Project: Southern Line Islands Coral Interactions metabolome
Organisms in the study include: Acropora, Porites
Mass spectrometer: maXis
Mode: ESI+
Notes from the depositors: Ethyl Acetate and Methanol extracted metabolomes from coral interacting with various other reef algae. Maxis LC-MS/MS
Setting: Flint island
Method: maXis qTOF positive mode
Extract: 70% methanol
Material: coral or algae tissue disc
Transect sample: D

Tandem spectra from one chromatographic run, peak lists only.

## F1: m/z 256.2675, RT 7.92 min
strong (>30%): 85.9595 102.0920 106.0658 107.0911 109.1024 116.1071 118.0777 123.0800 123.1176 130.1223 131.1277 133.1020 140.1598 143.1277 170.9889 171.1060 172.0054 172.0654 172.1725 179.1307 184.1412 184.9848 187.0968 191.0376 191.9382 198.9216 199.1041 200.1953 203.0921 212.1424 238.2842

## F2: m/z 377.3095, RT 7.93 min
strong (>30%): 95.0897 99.0803 109.0629 111.0821 119.0886 123.0824 133.0698 137.0984 139.0639 146.9942 150.9465 151.0753 157.1016 158.1010 165.1245 177.1728 179.1427 200.9592 205.0540 229.8559 261.1497 263.1508 289.8915 303.2316 305.1360 311.1846 321.2169 321.2470 331.1883 335.0206 335.1517 335.2538 340.2429 368.2157 375.2322 375.3343

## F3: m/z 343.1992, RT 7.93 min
strong (>30%): 119.0864 122.1082 123.1153 123.1308 131.0161 135.1141 137.0318 137.1334 139.9172 159.0911 160.9895 165.0273 171.0283 171.0488 183.0248 184.1142 185.0498 189.0511 200.0911 205.0540 205.0824 211.1492 227.0222 227.0612 228.0700 234.0176 237.0783 240.2021 241.0718 246.1392 258.9511 263.0895 264.1526 302.1707 303.1610 309.2173

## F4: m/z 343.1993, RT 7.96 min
strong (>30%): 165.0195 343.1967
medium (5-30%): 77.9125 105.0719 110.9919 111.9838 119.0854 121.1051 121.9850 123.0800 133.1088 135.1210 149.0913 149.1351 151.0394 153.0247 159.0157 161.1360 167.0419 169.0192 180.0455 185.0443 193.0565 198.1251 199.0647 213.0942 215.1153 241.2334 245.1285 251.9150 268.1114 277.1176 286.1253 289.1328 333.9758 341.1833

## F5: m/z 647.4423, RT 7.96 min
strong (>30%): 343.1950 344.2006
medium (5-30%): 95.0877 167.0275 209.1554 211.0624 237.1119 268.1561 270.1479 287.1227 305.1742 310.1629 319.1797 327.2207 328.2255 331.2353 344.7475 345.1467 345.2242 346.1976 361.2045 362.2038 362.2553 413.1906 449.2431 555.5247 561.1210
weak (<5%): 121.0679 219.1390 221.1529 227.0612 253.1421 342.6664 372.2097 447.3004 645.3216

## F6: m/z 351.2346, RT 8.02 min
strong (>30%): 109.0640 111.1197 121.1002 123.0814 147.1154 149.0972 155.1418 179.1430 293.2154 343.1968 349.2755
medium (5-30%): 97.0697 97.1030 98.0704 107.0827 121.1181 135.0746 136.0873 137.0992 149.1325 151.1493 153.0196 154.0430 163.1506 165.1201 180.2269 181.1579 183.0838 219.1723 231.0793 235.1342 245.0846 291.1600 294.2298 331.1842 331.2646

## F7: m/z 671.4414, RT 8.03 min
strong (>30%): 343.1963 349.2090 367.1938 368.2031 385.2737 408.2451 421.2558 669.3578
medium (5-30%): 157.1263 193.0895 251.1413 261.2104 270.9169 271.1528 292.1625 305.1356 315.1705 319.1011 325.1631 331.1842 333.0849 350.2083 351.2072 351.6848 355.0782 365.1808 386.2588 387.2099 403.2730 447.2326 457.4595 589.4648 644.4437 668.4299 669.4205 669.4587

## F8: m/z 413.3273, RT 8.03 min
strong (>30%): 95.0838 97.0677 102.0520 105.0677 112.9715 113.0033 113.0625 125.0974 137.1295 139.0754 153.0171 153.0565 157.0291 163.1455 164.9887 181.0803 182.1209 191.0648 215.1910 221.1527 243.0697 262.1827 273.1392 274.1829 298.2666 299.1644 325.1631 328.2227 331.0321 343.2042 348.3299 349.2025 367.1932 371.2040 371.2385 411.3111

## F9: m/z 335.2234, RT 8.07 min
strong (>30%): 95.0870 109.0675 109.1035 119.0398 119.0854 122.1060 157.0193 171.0878 173.1375 187.0042 193.0530 195.0899 209.0461 216.1499 224.1290 225.1339 239.1039 251.1511 276.1278 279.0558 293.0958 294.1769 323.2283 333.3323
medium (5-30%): 91.0596 93.0704 149.1351 194.0811 210.1237 222.1159 240.1712 281.1844 289.0381 299.1406 299.1785 327.2484

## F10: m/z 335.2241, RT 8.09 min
strong (>30%): 100.0772 112.0743 115.0009 119.0094 119.0876 123.0402 123.0556 144.0674 147.1245 164.9965 168.0322 170.9732 193.0786 203.1743 222.0565 224.1285 225.1339 229.2014 247.0204 247.1956 263.1183
medium (5-30%): 122.1015 221.0848 223.0988 224.1017 247.1236 249.1175 275.1595 290.1658 317.2021 319.1832 319.9161 323.8690 329.2278 333.1304 333.2631

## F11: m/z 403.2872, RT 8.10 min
strong (>30%): 109.1044 120.0888 127.1224 153.0493 153.1281 154.9907 155.0725 159.0483 183.0677 185.0849 206.1183 225.0711 233.8896 238.0168 248.1102 265.1108 273.1065 293.1740 329.1953 343.1984 345.2325 348.1259 363.3128 385.2547 403.2829
medium (5-30%): 111.0443 117.0698 135.1140 150.0674 197.0759 199.0226 200.9647 335.2095 344.1887 371.2579 373.2432

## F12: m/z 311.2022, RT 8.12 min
strong (>30%): 99.0467 107.0519 127.0389
medium (5-30%): 57.9279 98.9495 108.8509 109.0317 109.0991 115.0969 124.0068 127.0708 128.0419 137.1365 152.1494 170.1154 171.0955 177.1224 183.0677 194.0228 197.0480 199.0450 205.0110 219.0947 237.1118 238.1058 246.1016 307.1730

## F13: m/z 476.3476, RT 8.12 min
strong (>30%): 97.1011 109.0982 121.1007 145.1060 179.1092 183.1135 191.1393 197.1290 239.0650 259.1175 260.0923 284.1188 305.2525 305.2818 309.6792 314.1927 318.2628 327.2158 335.1551 343.1991 344.1948 349.1812 359.2536 361.2648 363.1762 363.2141 375.2975 380.2547 388.3624 404.2098 411.1822 417.2786 422.2206 460.1583 473.3959 474.4810

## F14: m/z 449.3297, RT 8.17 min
strong (>30%): 109.0733 121.0635 171.1216 177.0880 178.9868 184.9306 224.1167 237.1181 281.1644 293.1844 321.2204 335.2289 336.2199 337.1842 401.1747 403.3102 431.3149 447.2960 449.3275
medium (5-30%): 136.0712 173.0563 191.0651 223.0899 225.0980 238.1029 245.1285 265.1044 291.1534 293.1400 305.2055 319.1833 336.1544 337.2135 339.2156 447.1574 447.2079

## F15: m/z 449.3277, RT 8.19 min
strong (>30%): 113.0605 115.0735 119.0898 147.0424 150.9504 178.9868 201.0099 205.0681 223.2118 243.0482 245.1035 264.0975 299.1888 309.1717 319.2401 325.2747 334.2013 335.2241 346.2865 350.0075 356.8735 431.3152 432.3147 447.2898 447.3461
medium (5-30%): 123.0402 151.0736 153.1256 158.9630 223.0988 228.1211 238.0967 323.1424 389.2220 429.2719 446.2702

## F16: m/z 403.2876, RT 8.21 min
strong (>30%): 89.1175 129.0166 135.0446 179.1385 363.2908 371.2585 385.2689 386.2777 401.2319
medium (5-30%): 91.0538 127.0797 147.1196 153.0517 164.1232 171.1423 179.0639 223.0957 236.0250 263.1505 273.1647 275.0802 291.1667 305.2365 317.2435 321.7305 333.1322 333.2812 333.9719 337.0086 345.2426 354.1826 364.3035 369.2090 385.3324 386.1572 401.2623

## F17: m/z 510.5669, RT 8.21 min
strong (>30%): 104.1065 113.0604 151.0906 161.0247 161.0576 162.9778 163.0668 179.0772 181.0491 181.1285 190.9989 196.2079 200.0965 211.0565 211.0940 223.1046 237.1363 243.2125 248.1369 248.1791 250.1394 254.2834 254.9533 257.1827 260.0537 266.1292 282.3197 294.2039 335.1587 402.3290 435.2054 465.5534 490.2958 492.5558 507.3043 508.3265

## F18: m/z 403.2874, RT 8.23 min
strong (>30%): 385.2698 386.2775
medium (5-30%): 93.0703 121.0678 121.1006 123.0777 125.0573 133.0651 153.0491 155.0699 169.0863 171.0617 173.1320 174.0656 190.0812 190.9988 197.1149 225.0739 239.0618 240.1246 285.0957 304.1282 307.1798 323.2351 331.1951 332.2209 341.2204 347.1052 357.1778 360.2802 363.2850 364.2967 372.2516 386.2695 388.1073 401.2911

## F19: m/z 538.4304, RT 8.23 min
strong (>30%): 104.1080 184.0743
medium (5-30%): 49.9677 137.0922 153.0565 177.1620 185.0820 223.0986 227.1389 229.9944 233.0744 265.1463 267.0879 285.0050 293.1500 297.6894 301.1402 348.9840 366.2015 376.3177 377.2527 385.2644 386.2471 395.9809 403.2807 423.2093 445.1768 453.2125 468.3833 469.3874 475.3829 503.3148 535.3222 536.3172 536.5735 536.6132

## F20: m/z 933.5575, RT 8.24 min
strong (>30%): 553.2559 554.2545
medium (5-30%): 207.0908 226.9500 295.1947 385.1214 401.3082 402.3391 402.3710 403.2824 403.3199 407.3127 415.2764 421.2477 439.3505 459.9105 461.0380 473.3716 504.3163 512.8804 519.0740 525.3094 532.2982 549.3353 549.3912 549.6852 553.9912 555.2603 557.4068 601.4316 612.8137 616.2526 622.4441 731.4375 803.3295 820.2507

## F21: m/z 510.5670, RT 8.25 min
strong (>30%): 510.5613
medium (5-30%): 104.1068 121.0611 123.1195 133.0902 140.1454 150.1330 151.1443 155.0698 169.0267 202.1257 205.0849 207.1394 209.0777 213.0677 221.0816 223.1015 233.2201 235.1237 248.1301 251.2800 254.2851 255.2169 258.2803 263.1285 268.1296 278.1451 282.3224 283.3188 288.1281 306.9250 376.3228 377.2679 422.4124 483.3089 492.5480

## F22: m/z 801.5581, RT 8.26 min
strong (>30%): 403.2803 421.2557 422.2632
medium (5-30%): 167.1765 203.0322 217.0253 237.1912 259.9187 277.1734 288.9225 295.1262 320.2718 335.2260 340.1101 350.1708 385.2852 386.2838 391.1950 403.3297 404.2754 404.3134 418.3114 421.1984 421.3291 430.2822 433.2143 447.2155 450.3609 464.2870 471.2432 533.3086 640.7956 666.2034 671.8300 673.4302 731.7385

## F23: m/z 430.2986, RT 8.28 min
strong (>30%): 99.0405 115.0755 186.1395 213.0154 223.1550 269.0266 318.1652 335.2459 336.0736 339.2848 430.2980
medium (5-30%): 111.0777 153.1279 158.9653 161.0928 171.0823 177.1619 240.0598 244.0978 254.8324 257.0868 262.1021 280.1770 305.1737 314.0583 319.1685 319.2184 335.2168 345.2165 361.2819 363.1834 371.2614 373.2688 393.1461 427.2490 428.3225

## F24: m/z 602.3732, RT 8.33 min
strong (>30%): 279.0835 292.1541 343.2267 543.3691 602.3649
medium (5-30%): 117.0698 125.9873 164.9198 193.0814 195.1111 205.1166 208.1033 211.0971 223.1137 246.1445 251.1132 260.9566 263.1281 274.1396 277.2004 283.1234 287.1362 299.9260 307.1976 313.2023 317.2270 334.1649 359.8991 414.2351 415.2809 432.2130 440.9585 485.2895 515.1957 534.3533 599.4349

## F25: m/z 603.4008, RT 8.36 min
strong (>30%): 603.4066
medium (5-30%): 114.0935 193.0984 202.0695 206.1183 211.1492 218.9285 226.9532 247.1269 264.9262 281.1844 286.3157 289.7017 292.1901 295.1733 306.2774 309.6934 310.9135 317.1940 335.1371 345.2295 351.2299 390.1414 391.2430 403.2902 407.2131 409.2458 471.3304 522.3810 536.3842 542.3481 543.3746 559.4628 601.2809 601.3444 601.4404

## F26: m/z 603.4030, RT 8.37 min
strong (>30%): 542.3435 603.3952
medium (5-30%): 117.0569 117.0870 123.0424 125.0552 155.0031 223.0928 235.1973 237.0629 247.1387 269.1412 274.1436 292.1459 293.1741 302.2086 303.1574 310.1733 322.9563 325.2120 329.6795 333.9466 334.1248 379.2193 421.3828 424.2230 455.3254 473.3286 491.2309 491.2671 521.4022 534.2198 543.3727 544.3787 557.4308 561.3096

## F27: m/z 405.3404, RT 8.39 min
strong (>30%): 95.0877 150.0945 167.1098 178.1171 250.1799 293.1775 335.2121 403.3379
medium (5-30%): 133.0858 137.1319 164.1004 171.1424 172.1150 176.1065 179.1013 192.1284 192.1588 204.1073 222.1159 223.0839 224.9039 225.1129 258.0006 259.1240 292.1594 295.2086 297.2263 313.1978 315.2379 327.0467 339.1386 344.3300 347.2130 367.2461 382.2796 405.3432

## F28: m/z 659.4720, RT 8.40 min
strong (>30%): 108.1338 117.0893 157.1048 175.1322 186.1225 189.7771 193.1037 231.1251 239.1405 263.1961 430.3493 657.3654
medium (5-30%): 99.0902 177.1226 184.0765 193.1424 206.1385 215.1465 231.0797 233.1654 283.2074 287.1870 291.2215 347.1837 401.2587 402.3438 416.2267 429.2847 447.9830 500.2759 505.3379 532.2211 623.4139 634.8759 655.9193 659.4653

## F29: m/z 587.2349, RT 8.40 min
strong (>30%): 278.1359 280.1521 421.2564 585.3896 587.2280
medium (5-30%): 109.1011 119.0855 150.1309 163.1052 174.1330 175.0388 189.1087 225.1131 235.1425 246.1518 255.0522 273.1792 297.1888 301.2133 315.9418 319.2297 333.2490 358.1994 392.8945 409.2599 413.2395 418.2128 445.3770 457.8819 474.3021 475.2753 476.2195 511.3364 544.1426 571.3560 584.3998

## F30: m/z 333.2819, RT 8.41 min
strong (>30%): 91.0558 97.0640 104.1336 105.0699 135.1199 140.9834 146.0114 147.1198 163.0696 167.0663 170.1961 177.1226 188.1574 189.0102 199.1435 203.0270 209.1326 221.1383 224.0990 224.1285 228.1543 231.1493 235.0388 248.1920 295.2026 314.2213 331.2048
medium (5-30%): 123.1198 127.0799 137.0971 184.1683 204.0634 237.1121 312.8961 319.2867 329.9834

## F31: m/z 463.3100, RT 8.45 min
strong (>30%): 109.1003 181.1314 232.1303 237.1488 239.0590 294.3271 351.1783 373.3396 399.3987 417.2585 461.2754 461.3577
medium (5-30%): 121.1030 124.0823 134.0958 151.1495 178.8830 181.1126 187.1622 191.1047 194.1144 204.1799 235.1271 239.0805 254.1660 261.1432 288.2063 305.1916 360.2467 386.9832 403.3183 426.3040 431.3446 445.2991 446.2026 447.3090

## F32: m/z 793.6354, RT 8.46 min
strong (>30%): 164.1055 184.0749 221.1749 250.1791
medium (5-30%): 145.0821 149.0816 157.9259 166.0900 178.1172 178.1491 194.1060 213.9755 223.1762 236.1632 241.9480 251.1851 262.1283 265.1920 278.2087 300.9127 321.1563 385.2117 392.3973 405.3273 406.3537 407.2849 408.3112 411.3480 432.2049 443.3064 445.3621 487.3305 507.1681 538.8116 553.2573 752.2706

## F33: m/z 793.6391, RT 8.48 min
strong (>30%): 184.0710 207.1626 221.1754 236.1631 243.9427 250.1771 251.1808 266.2301 362.3069 387.1751 404.3434 408.3077 430.2935 731.0669
medium (5-30%): 117.0892 122.1060 133.0882 169.0270 178.1357 213.1087 223.1791 281.1077 332.0762 385.1765 400.3937 406.3496 409.2032 409.2515 435.1102 446.7240 464.3478 479.2273 708.5232 727.4873 791.5109 791.6061

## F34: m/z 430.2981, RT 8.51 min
strong (>30%): 318.1679 430.2932
medium (5-30%): 109.1044 119.0876 120.9759 123.0821 125.0285 150.1112 164.1539 173.0902 173.9265 183.1000 188.1599 208.2353 225.9767 227.1436 234.9104 237.1180 251.0784 275.1562 279.2087 286.0713 318.2034 319.1663 325.1166 329.1628 337.2133 343.1970 345.0689 357.3210 374.2513 375.3237 379.3083 387.3159 416.3278 422.2779

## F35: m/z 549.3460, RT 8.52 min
strong (>30%): 549.3407
medium (5-30%): 91.0595 161.0588 177.1038 231.1672 249.0861 262.1475 276.1577 277.1633 304.1467 321.2096 322.1625 323.1719 332.2227 335.2134 337.7691 375.2801 377.1964 377.2274 378.2257 379.2657 409.2473 433.2893 437.2170 438.2168 445.3282 478.2736 481.2802 489.3173 490.3235 491.2660 519.3395 521.2640 529.3638 546.3703 547.3684

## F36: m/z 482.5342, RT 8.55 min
strong (>30%): 237.1213 254.2819 371.2234 464.5284 482.5276
medium (5-30%): 103.9629 109.0649 109.1127 119.0854 121.0985 137.1288 139.1154 149.0888 184.0790 185.1282 209.0661 212.0987 253.0692 258.2868 281.1022 282.3237 283.3109 291.7241 292.1389 293.2183 295.1368 369.1479 372.2198 389.2455 407.3973 465.5209 465.5472 466.5332 480.3498 480.5149 480.5420

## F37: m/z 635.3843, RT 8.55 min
strong (>30%): 377.2350 576.3734 635.3767
medium (5-30%): 125.1309 143.1015 191.1805 223.1701 262.1088 277.1340 278.1023 288.9466 291.1600 301.1335 307.1428 313.2057 320.2009 321.2274 327.2236 349.2705 349.3598 367.2079 371.2426 423.1659 435.9865 436.1444 453.3611 464.2333 483.2526 499.2386 503.2222 520.2971 524.2751 533.0795 575.3497 577.3749 633.3601

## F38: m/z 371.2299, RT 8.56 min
strong (>30%): 95.0896 121.0657 127.0439 128.9963 136.1176 143.0848 147.0448 155.0006 156.1077 157.1065 161.8872 165.9566 167.0352 175.0755 177.1595 179.1545 184.1087 187.0014 199.1124 219.0387 219.0682 221.0890 227.0761 232.8892 249.0861 249.1207 251.1037 257.1062 265.2502 281.1843 282.1028 318.1599 325.2243 345.6534 355.2597 369.1670

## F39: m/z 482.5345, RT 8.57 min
strong (>30%): 121.0985 123.0821 137.1366 157.0292 167.1046 171.0851 174.0972 186.9252 192.1477 197.0172 230.2441 232.0729 253.1104 254.2838 258.2835 294.1802 303.1816 305.8977 309.1716 327.2914 339.2191 349.1776 351.1776 352.9066 362.2855 370.2883 371.2235 377.2104 422.3393 426.2298 464.5238 465.1843 465.5253 467.3116 477.8164 480.3038

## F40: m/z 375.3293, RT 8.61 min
strong (>30%): 128.0711 136.1245 141.0872 149.0523 151.0075 171.0876 179.0506 179.1424 181.2143 209.1956 251.1730 266.0676 275.1594 314.0974 328.2822 330.3156 332.1557 353.1832
medium (5-30%): 262.1410 287.1629 321.2345 355.2134 371.0738 373.2431
